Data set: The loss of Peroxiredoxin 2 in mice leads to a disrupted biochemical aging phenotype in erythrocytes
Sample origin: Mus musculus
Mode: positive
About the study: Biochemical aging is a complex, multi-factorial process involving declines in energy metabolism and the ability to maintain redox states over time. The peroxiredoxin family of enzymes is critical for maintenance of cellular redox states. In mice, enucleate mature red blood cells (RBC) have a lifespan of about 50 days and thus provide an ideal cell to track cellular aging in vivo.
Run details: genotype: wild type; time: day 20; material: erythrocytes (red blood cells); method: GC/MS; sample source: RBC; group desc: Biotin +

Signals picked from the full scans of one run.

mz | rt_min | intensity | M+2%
146.6 | 12.97 | 1.4e5 | -
96.2 | 12.98 | 1.2e5 | -
59.1 | 12.98 | 6.0e4 | -
283.2 | 12.99 | 8.4e4 | -
221.3 | 12.99 | 6.5e4 | -
193.2 | 13.01 | 8.0e4 | -
206.5 | 13.02 | 1.5e5 | -
267.3 | 13.02 | 7.6e4 | -
299.1 | 13.03 | 8.2e4 | -
282.4 | 13.03 | 6.3e4 | -
327.0 | 13.03 | 8.4e4 | -
132.9 | 13.03 | 6.3e4 | -
267.1 | 13.03 | 6.0e4 | -
209.1 | 13.06 | 1.5e5 | -
77.0 | 13.06 | 9.9e4 | -
96.1 | 13.06 | 8.9e4 | -
148.1 | 13.06 | 1.1e5 | -
68.3 | 13.06 | 6.3e4 | -
119.1 | 13.07 | 1.3e5 | -
84.9 | 13.07 | 1.1e5 | -
106.1 | 13.07 | 9.7e4 | -
79.1 | 13.07 | 7.3e4 | -
71.1 | 13.07 | 2.3e5 | -
56.1 | 13.07 | 1.6e5 | -
69.1 | 13.07 | 1.3e5 | -
134.1 | 13.07 | 1.2e5 | -
78.1 | 13.07 | 1.1e5 | -
146.4 | 13.07 | 1.1e5 | -
97.0 | 13.07 | 9.2e4 | -
65.1 | 13.07 | 8.8e4 | -
83.1 | 13.07 | 8.3e4 | -
117.1 | 13.07 | 7.3e4 | -
331.7 | 13.07 | 6.8e4 | -
131.2 | 13.07 | 6.6e4 | -
70.2 | 13.07 | 6.2e4 | -
65.9 | 13.07 | 6.1e4 | -
85.3 | 13.08 | 6.7e4 | -
89.1 | 13.08 | 6.6e4 | -
67.1 | 13.08 | 6.5e4 | -
194.3 | 13.08 | 6.4e4 | -
